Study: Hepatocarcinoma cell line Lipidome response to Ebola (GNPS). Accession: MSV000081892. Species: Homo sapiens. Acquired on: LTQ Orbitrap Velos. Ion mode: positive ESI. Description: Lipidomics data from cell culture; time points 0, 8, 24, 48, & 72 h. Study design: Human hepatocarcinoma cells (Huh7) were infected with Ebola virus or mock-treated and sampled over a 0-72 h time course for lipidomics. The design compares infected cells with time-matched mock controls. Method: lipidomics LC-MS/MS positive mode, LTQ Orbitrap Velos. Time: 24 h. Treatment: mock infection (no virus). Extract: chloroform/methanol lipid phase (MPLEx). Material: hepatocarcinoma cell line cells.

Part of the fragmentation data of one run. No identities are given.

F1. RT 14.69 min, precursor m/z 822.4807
804.784,18
803.781,6
766.638,5
763.738,13
762.707,11
692.651,6
604.418,100
518.377,14
483.397,7
386.284,15

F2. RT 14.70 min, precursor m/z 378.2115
361.277,41
360.330,100
359.427,27
318.237,20
248.205,36
157.069,27
141.141,25
123.158,20
115.037,36
99.135,39

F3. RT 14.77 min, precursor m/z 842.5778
825.918,66
824.701,90
798.886,63
712.493,100
702.755,53
654.607,66
641.429,46
628.599,66
596.732,41
409.299,38

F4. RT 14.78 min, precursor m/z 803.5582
716.440,8
715.434,6
657.499,5
487.767,5
438.521,5
221.180,16
220.178,73
219.174,100
185.077,8
184.074,42

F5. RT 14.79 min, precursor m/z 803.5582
786.643,32
785.874,21
784.749,7
730.632,10
729.592,5
221.151,18
220.186,84
219.181,100
204.183,5
203.124,7

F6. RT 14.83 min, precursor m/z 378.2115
361.220,77
360.303,100
359.409,30
318.381,25
248.278,41
231.218,29
157.167,31
115.136,53
113.073,24
111.145,24

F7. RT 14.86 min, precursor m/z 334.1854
317.136,100
316.248,68
299.115,25
274.238,18
169.093,34
115.029,27
113.081,22
109.086,21
101.124,24
97.084,35

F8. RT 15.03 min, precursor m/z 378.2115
361.285,61
360.263,100
359.280,37
248.024,55
157.163,37
123.021,36
115.048,68
113.087,35
99.051,62
97.114,40

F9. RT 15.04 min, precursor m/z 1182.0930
1165.171,100
1164.056,66
1108.557,23
1069.860,29
1019.981,23
903.822,22
900.478,23
749.586,22
701.258,29
500.278,21

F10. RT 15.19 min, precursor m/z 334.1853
317.213,100
316.248,90
299.225,20
274.320,18
169.031,19
157.164,18
149.127,19
115.101,29
101.109,27
99.120,23

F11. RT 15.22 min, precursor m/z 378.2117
361.278,65
360.315,100
359.357,31
343.273,22
248.231,71
231.154,16
157.152,27
142.150,20
141.110,33
115.052,54

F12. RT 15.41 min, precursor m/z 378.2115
361.272,50
360.375,100
359.444,41
248.228,36
141.118,32
123.075,28
115.088,50
101.137,29
99.024,73
97.119,46

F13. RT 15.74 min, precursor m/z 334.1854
317.185,100
316.215,81
169.127,25
167.194,21
157.125,23
155.071,20
113.145,26
101.092,29
99.081,24
97.119,34

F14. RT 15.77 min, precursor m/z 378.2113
361.282,67
360.323,100
317.859,34
248.163,42
157.175,23
141.132,28
123.132,44
113.141,26
99.099,60
97.031,42

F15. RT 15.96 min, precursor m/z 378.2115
361.172,60
360.303,100
248.223,49
157.073,49
141.000,31
123.079,31
115.101,45
101.106,30
99.124,48
97.045,43

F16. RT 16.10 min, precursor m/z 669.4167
651.616,94
613.551,22
611.456,58
609.403,27
581.526,35
539.483,39
425.323,20
362.396,41
309.361,62
308.275,100

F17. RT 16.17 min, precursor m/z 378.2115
361.286,57
360.404,100
248.153,47
157.118,33
141.083,35
123.158,46
115.154,55
101.066,39
99.088,40
97.126,46

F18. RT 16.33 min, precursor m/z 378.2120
361.290,66
360.367,100
248.189,62
123.153,32
115.087,37
113.037,42
111.061,39
101.067,32
99.008,54
97.130,35

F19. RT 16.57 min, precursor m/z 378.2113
361.245,83
360.304,100
359.336,58
248.164,53
141.145,51
123.057,49
115.080,56
112.978,49
99.035,74
97.082,87

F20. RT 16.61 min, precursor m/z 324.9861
307.227,100
306.335,29
278.239,7
267.260,18
265.153,24
251.252,7
237.170,11
225.197,15
195.084,8
123.161,13

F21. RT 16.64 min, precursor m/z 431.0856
361.048,29
360.061,14
359.079,7
344.971,1
343.074,100
342.079,48
341.046,26

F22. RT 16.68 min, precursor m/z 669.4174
611.364,26
571.473,28
556.306,37
555.302,86
549.487,39
500.242,37
499.241,100
443.176,10
123.042,10
120.966,14

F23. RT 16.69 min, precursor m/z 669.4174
652.580,9
651.796,7
651.102,6
611.466,100
609.479,8
571.555,78
549.652,10
544.725,6
539.324,17
481.411,6

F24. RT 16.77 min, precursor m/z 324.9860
307.174,100
306.314,31
289.270,20
279.260,28
267.241,15
265.088,27
181.190,12
165.161,12
137.094,14
123.081,20

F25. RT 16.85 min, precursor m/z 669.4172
651.580,52
611.409,42
571.602,100
549.638,15
545.474,37
544.572,58
539.492,16
423.282,13
309.268,11
253.226,13

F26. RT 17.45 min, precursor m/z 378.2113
361.208,45
360.355,100
359.427,18
248.236,22
141.176,41
123.099,25
115.050,25
113.066,34
99.131,38
97.084,46

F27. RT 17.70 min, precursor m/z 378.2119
361.334,72
360.360,100
359.421,45
318.202,29
248.224,50
157.157,55
141.177,30
115.138,46
113.112,52
99.120,86

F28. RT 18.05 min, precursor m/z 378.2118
361.300,70
360.255,100
318.304,28
248.227,38
157.093,59
123.070,32
115.141,55
113.030,38
111.042,23
99.111,66

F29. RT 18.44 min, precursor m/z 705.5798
687.793,13
686.909,7
186.087,9
185.085,30
184.080,100

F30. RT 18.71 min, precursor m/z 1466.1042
1407.275,2
1406.154,3
916.779,6
915.717,5
748.670,4
747.696,15
746.716,12
734.585,27
733.665,100
732.783,89

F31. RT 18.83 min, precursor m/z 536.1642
415.038,58
359.029,15
344.977,21
341.019,15
326.966,11
299.062,87
281.052,100
223.064,12
221.085,15
149.045,55

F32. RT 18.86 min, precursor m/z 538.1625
521.167,100
520.163,13
505.142,49
504.312,5
301.089,5
300.077,3
298.996,4
283.081,12
282.072,6
281.084,9

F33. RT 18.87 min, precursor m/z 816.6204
772.914,2
758.677,7
757.657,5
756.768,1
718.639,1
675.646,2
633.643,1
631.644,100
630.674,18
629.632,13

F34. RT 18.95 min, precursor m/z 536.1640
415.037,55
359.029,14
344.977,21
341.018,15
326.966,12
299.062,87
281.051,100
223.064,12
221.084,15
149.045,58

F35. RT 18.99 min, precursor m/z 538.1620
417.035,100
346.974,30
301.059,87
300.062,38
299.062,83
283.049,92
282.051,42
281.051,88
151.042,24
149.045,95

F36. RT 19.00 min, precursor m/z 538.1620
521.133,100
505.149,46
504.321,4
417.141,1
301.085,6
300.120,2
299.094,5
283.055,12
282.169,5
281.074,9

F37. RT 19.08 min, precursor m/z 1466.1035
1407.250,3
1406.226,3
916.678,6
915.685,5
748.754,4
747.656,14
746.650,11
734.590,27
733.617,100
732.631,85

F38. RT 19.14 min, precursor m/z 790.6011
732.663,13
650.270,2
649.604,100
605.657,13

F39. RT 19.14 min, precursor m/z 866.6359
848.892,3
808.719,100
781.823,14
735.805,13
734.758,4
681.765,34
582.421,5
560.312,6
542.658,3
526.371,3

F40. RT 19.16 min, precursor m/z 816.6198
798.719,1
758.648,13
757.630,2
756.797,3
675.687,20
631.645,100
630.661,16
629.635,15
476.436,2
342.326,2

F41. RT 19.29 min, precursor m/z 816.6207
799.806,1
798.784,2
773.009,3
758.733,100
757.848,3
688.747,2
675.664,15
631.708,39
631.024,9
629.703,5

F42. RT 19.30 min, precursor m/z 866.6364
848.854,7
808.637,100
806.723,4
781.606,46
780.720,4
736.683,3
725.734,4
681.693,25
680.598,3
526.363,3

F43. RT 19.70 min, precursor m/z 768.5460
710.294,2
709.604,100
627.630,37
626.677,42
625.684,5
585.584,21
563.671,1

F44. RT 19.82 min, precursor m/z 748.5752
730.705,2
624.578,17
623.598,19
385.345,2
364.304,4
186.034,3
185.050,18
184.065,100

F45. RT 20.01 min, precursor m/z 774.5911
756.742,3
650.633,22
649.632,29
390.301,9
385.343,4
186.065,3
185.032,20
184.060,100

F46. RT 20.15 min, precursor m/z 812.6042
752.681,2
627.624,2
523.398,2
522.483,1
186.122,1
185.035,16
184.052,100

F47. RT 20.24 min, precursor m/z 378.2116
361.240,68
360.378,100
359.400,44
248.300,28
157.096,24
141.070,23
123.144,28
115.146,34
111.119,26
99.125,37

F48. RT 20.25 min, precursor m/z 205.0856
187.210,26
177.178,28
163.121,26
161.042,5
159.057,4
149.064,100
145.160,12
123.125,4
121.112,5
118.988,8

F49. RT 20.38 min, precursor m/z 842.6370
776.801,7
747.591,8
657.582,100
478.323,10
341.308,11
255.258,9
244.073,9
238.167,9
220.851,8
184.072,15

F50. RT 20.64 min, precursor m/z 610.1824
415.037,10
400.985,17
355.070,100
299.062,18
285.010,31
281.051,20
266.999,10
239.095,12
221.085,34
149.045,19

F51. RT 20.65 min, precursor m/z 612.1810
402.983,17
357.068,100
356.071,66
355.070,82
299.062,18
287.007,17
285.010,30
281.051,20
221.084,41
149.045,31

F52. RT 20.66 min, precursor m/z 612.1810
595.183,3
579.175,8
373.113,5
372.127,3
371.085,3
357.064,100
356.100,70
355.096,78
281.069,4
221.129,5

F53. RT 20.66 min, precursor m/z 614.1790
359.066,46
358.068,59
357.068,100
356.071,37
355.070,24
287.007,24
283.049,19
223.081,26
221.085,26
149.045,21

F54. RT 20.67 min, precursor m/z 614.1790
597.255,4
581.223,7
580.174,5
373.127,5
359.074,50
358.105,61
357.107,100
356.104,39
355.092,22
283.091,5

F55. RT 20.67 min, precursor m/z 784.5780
784.577,21
725.501,26
724.498,74
601.509,30
600.505,100
599.502,17
579.527,13
578.523,42
184.074,96
146.982,96

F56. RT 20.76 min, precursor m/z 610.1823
415.037,9
400.985,14
355.070,100
299.062,15
285.010,24
281.051,18
266.999,8
239.095,11
221.085,30
149.045,15

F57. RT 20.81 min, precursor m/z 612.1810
402.983,21
357.068,100
356.071,46
355.071,69
299.062,16
287.007,21
285.010,32
281.051,18
221.085,37
149.045,32

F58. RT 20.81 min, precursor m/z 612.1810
595.294,3
579.199,9
373.143,4
371.264,5
357.117,100
356.098,45
355.126,61
283.206,3
281.106,5
221.196,5

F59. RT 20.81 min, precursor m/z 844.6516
826.927,4
786.770,100
785.652,25
784.708,11
781.679,6
703.752,30
661.651,5
659.714,23
657.847,5
504.467,12

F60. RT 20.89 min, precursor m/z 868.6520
838.642,1
810.685,100
809.653,6
808.653,15
783.601,2
685.551,2
683.668,16
586.376,4
506.575,1
504.499,11

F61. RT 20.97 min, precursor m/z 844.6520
826.410,11
809.763,8
808.810,8
786.831,99
785.826,23
784.891,17
703.774,51
659.759,100
504.448,14
476.502,7

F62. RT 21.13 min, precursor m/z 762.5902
616.440,3
186.033,4
185.044,20
184.079,100

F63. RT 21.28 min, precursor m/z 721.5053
704.676,73
703.677,100
663.525,43
661.555,79
597.809,38
596.601,34
591.524,46
580.648,92
419.466,31
184.203,54

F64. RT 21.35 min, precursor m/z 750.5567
732.590,3
663.459,8
651.726,11
650.636,2
649.617,2
626.596,10
625.701,21
186.068,2
185.026,22
184.040,100

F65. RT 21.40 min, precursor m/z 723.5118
706.554,61
705.567,100
665.487,15
664.557,86
663.603,90
662.636,11
625.674,77
599.632,79
598.610,32
593.374,25

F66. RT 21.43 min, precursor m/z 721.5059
703.511,72
663.574,24
597.699,41
596.701,29
591.388,51
580.637,100
578.654,27
574.545,28
186.112,31
184.104,72

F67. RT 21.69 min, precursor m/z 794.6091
776.801,2
751.639,20
750.864,7
735.713,7
734.724,14
653.690,97
652.817,5
526.411,12
508.464,3
184.112,100

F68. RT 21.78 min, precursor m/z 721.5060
703.775,24
663.582,10
661.584,17
591.483,12
580.704,9
575.624,6
574.588,10
493.408,5
185.125,7
184.081,100

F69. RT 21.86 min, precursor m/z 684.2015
429.089,42
359.029,93
355.070,70
341.018,100
285.010,22
281.051,18
239.095,17
225.043,33
221.085,46
149.045,32

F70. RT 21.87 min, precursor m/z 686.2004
361.026,91
360.029,59
359.028,100
357.068,64
355.070,75
343.016,87
341.018,94
225.043,55
221.084,66
149.045,69

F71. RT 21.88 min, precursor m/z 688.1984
431.087,41
362.027,42
361.027,97
360.029,45
357.068,69
344.016,46
343.016,100
342.019,45
221.084,48
149.045,53

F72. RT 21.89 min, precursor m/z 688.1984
433.098,82
432.118,70
431.107,100
430.138,34
429.129,21
359.102,10
358.095,11
357.114,20
356.099,9
343.055,15

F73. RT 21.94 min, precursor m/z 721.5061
672.522,5
655.003,5
650.166,5
607.386,5
506.364,12
416.481,5
345.212,12
283.262,7
185.077,8
184.073,100

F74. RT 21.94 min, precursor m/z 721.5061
704.684,34
703.673,90
663.620,100
661.540,54
591.480,39
580.614,36
574.598,27
506.480,36
464.566,23
184.027,75

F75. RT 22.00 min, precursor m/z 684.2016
429.089,100
359.029,85
355.070,96
341.018,89
299.062,14
281.052,15
239.095,18
225.043,28
221.085,47
149.045,25

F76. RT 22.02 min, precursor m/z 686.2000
431.087,58
361.026,86
359.029,72
357.067,73
355.070,61
343.015,100
341.018,94
225.043,50
221.084,65
149.045,68

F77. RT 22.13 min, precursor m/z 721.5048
704.698,17
703.661,72
663.650,31
661.595,100
591.399,52
580.711,68
574.644,25
465.458,43
463.450,21
184.112,29

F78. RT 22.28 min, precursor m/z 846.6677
828.821,7
811.727,13
810.766,18
808.623,7
788.690,92
787.698,19
705.735,100
661.731,39
575.695,9
504.429,10

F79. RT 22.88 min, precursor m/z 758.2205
429.089,20
415.037,63
359.029,67
355.070,53
341.018,69
299.062,91
281.051,100
225.043,33
221.084,53
149.045,75

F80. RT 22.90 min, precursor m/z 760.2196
359.029,45
355.070,43
341.018,50
299.062,83
283.049,42
281.051,100
225.043,42
221.085,59
184.073,42
149.045,97

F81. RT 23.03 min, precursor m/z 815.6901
798.820,2
797.783,20
796.777,10
756.690,1
755.705,2
685.541,1
630.689,3
186.055,8
185.043,25
184.069,100

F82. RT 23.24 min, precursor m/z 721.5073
703.667,100
702.665,24
685.575,27
683.507,24
661.612,51
658.589,21
657.711,21
591.418,38
533.444,25
465.418,23

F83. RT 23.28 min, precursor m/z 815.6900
797.841,27
796.828,9
755.732,2
186.060,7
185.059,25
184.049,100

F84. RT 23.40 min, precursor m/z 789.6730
771.800,6
770.770,20
186.075,2
185.058,16
184.055,100

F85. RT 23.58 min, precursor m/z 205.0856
175.158,2
164.107,3
163.199,13
149.043,100
146.974,2
145.122,11
133.126,1
95.100,1

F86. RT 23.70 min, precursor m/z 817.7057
799.846,13
798.794,3
774.810,4
757.785,3
186.090,10
185.074,25
184.108,100

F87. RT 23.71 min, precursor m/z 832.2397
415.037,23
359.029,22
355.070,100
341.018,24
299.062,35
285.010,24
281.051,42
221.084,46
184.074,74
149.045,33

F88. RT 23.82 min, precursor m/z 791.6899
791.683,11
773.651,3
772.743,11
731.696,1
667.685,43
666.675,72
644.758,1
186.059,1
185.036,15
184.055,100

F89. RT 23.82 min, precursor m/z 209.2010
191.044,81
182.179,8
167.059,57
151.085,2
149.029,100
139.156,6

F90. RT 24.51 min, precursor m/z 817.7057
799.858,30
798.934,4
757.703,2
186.058,8
185.064,23
184.101,100

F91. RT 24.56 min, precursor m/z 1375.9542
1358.272,100
1357.238,37
1330.077,35
1327.886,34
1315.520,39
1047.670,50
837.788,67
562.284,34
551.387,37
547.521,28

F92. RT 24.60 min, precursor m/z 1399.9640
852.609,63
851.534,91
850.579,85
849.646,34
824.635,55
823.555,100
822.538,60
821.749,28
577.579,31
548.704,40

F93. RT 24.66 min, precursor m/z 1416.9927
1416.973,100
1399.303,42
1398.322,67
1108.240,18
954.362,22
869.655,18
849.595,26
824.580,23
823.664,32
821.524,30

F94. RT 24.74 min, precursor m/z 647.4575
647.459,100
591.397,3
442.296,2
441.293,12
403.241,1
385.230,1
347.178,4
291.115,1
189.164,1
147.117,1

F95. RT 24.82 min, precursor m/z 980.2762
415.036,48
359.029,81
355.070,82
341.017,85
299.062,91
281.051,95
239.095,42
225.043,62
221.084,100
149.045,80

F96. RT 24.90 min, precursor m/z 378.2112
361.304,42
360.274,100
343.229,23
319.194,20
318.193,36
248.033,32
157.140,18
123.154,29
113.067,23
99.127,36

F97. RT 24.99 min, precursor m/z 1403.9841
1386.046,100
1385.036,71
1367.811,65
1344.839,43
1343.453,39
1287.858,54
1230.913,39
853.639,60
835.640,38
826.525,56

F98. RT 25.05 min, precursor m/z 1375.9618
1358.214,100
1357.413,43
1340.324,21
1290.644,23
854.793,31
853.778,29
825.646,26
810.029,37
798.619,33
797.626,36

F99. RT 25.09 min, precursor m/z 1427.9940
879.682,13
853.662,16
852.594,63
851.629,100
850.644,65
849.634,26
578.690,15
577.622,26
576.638,30
575.600,12

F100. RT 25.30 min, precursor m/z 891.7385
873.887,42
831.715,30
637.666,75
635.675,48
620.764,32
609.554,100
597.546,53
592.623,47
591.548,42
576.640,38

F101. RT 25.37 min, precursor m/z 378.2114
361.169,58
360.283,100
359.286,25
343.223,20
318.200,30
248.124,23
141.119,26
137.060,18
123.138,20
99.079,23

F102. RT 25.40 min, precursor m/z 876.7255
859.798,19
858.597,5
841.911,3
605.644,6
603.567,10
601.603,100
579.513,38
577.602,24
553.535,9
551.545,9

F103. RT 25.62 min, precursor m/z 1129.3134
359.029,67
355.070,82
341.018,69
299.062,66
285.009,50
281.051,88
239.095,48
225.043,85
221.084,100
149.045,94

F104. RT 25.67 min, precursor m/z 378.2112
361.293,66
360.304,100
359.420,37
343.360,19
342.328,16
320.212,16
318.087,31
141.176,20
111.139,18
97.109,16

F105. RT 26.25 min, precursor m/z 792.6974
775.797,27
774.840,20
549.551,36
548.542,52
547.542,27
522.522,16
521.523,59
520.539,100
519.550,38
494.521,26

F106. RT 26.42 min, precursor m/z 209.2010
191.087,66
182.187,5
167.001,49
151.123,1
148.997,100

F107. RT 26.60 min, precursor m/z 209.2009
190.980,77
181.189,1
173.208,1
167.088,49
153.156,2
149.025,100
139.135,4
100.132,3

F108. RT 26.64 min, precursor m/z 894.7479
877.867,100
651.689,11
623.656,45
599.633,10
597.616,15
575.669,9
573.636,18
548.583,9
547.592,28
545.591,10

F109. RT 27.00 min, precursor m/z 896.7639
879.932,100
879.118,21
625.656,31
624.648,9
599.632,30
573.598,16
551.581,19
550.594,51
549.653,30
547.557,19

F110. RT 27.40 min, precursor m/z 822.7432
805.886,13
577.583,15
551.578,100
550.613,93
549.592,55
548.595,22
525.583,14
524.561,12
523.578,15
522.561,11

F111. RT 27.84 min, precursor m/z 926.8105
909.899,100
908.943,14
655.654,14
629.634,24
627.652,55
603.619,22
601.611,26
578.586,30
577.612,16
575.601,15

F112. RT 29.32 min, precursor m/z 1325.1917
1316.242,32
1313.157,29
1307.630,60
1306.723,41
1279.294,31
1265.138,54
1198.429,27
1007.821,28
991.103,100
977.109,25

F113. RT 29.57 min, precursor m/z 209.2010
191.020,77
182.226,7
167.056,43
149.030,100

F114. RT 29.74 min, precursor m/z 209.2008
191.046,73
167.990,1
167.003,52
163.117,2
153.120,1
148.995,100
139.057,4

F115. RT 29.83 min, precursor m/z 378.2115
318.211,8
298.066,12
280.058,100
279.054,52
262.047,57
261.043,43
254.076,9
236.067,27
235.065,27
123.080,14

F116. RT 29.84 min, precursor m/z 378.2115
361.323,57
360.283,100
359.360,27
332.293,15
318.142,40
292.950,17
248.149,17
123.129,18
115.148,29
113.122,19

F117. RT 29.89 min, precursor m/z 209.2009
191.030,85
190.175,6
182.230,5
167.872,1
167.082,54
151.154,2
149.028,100

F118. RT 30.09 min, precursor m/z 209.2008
191.049,69
182.228,6
166.993,46
153.144,2
149.006,100
139.094,6
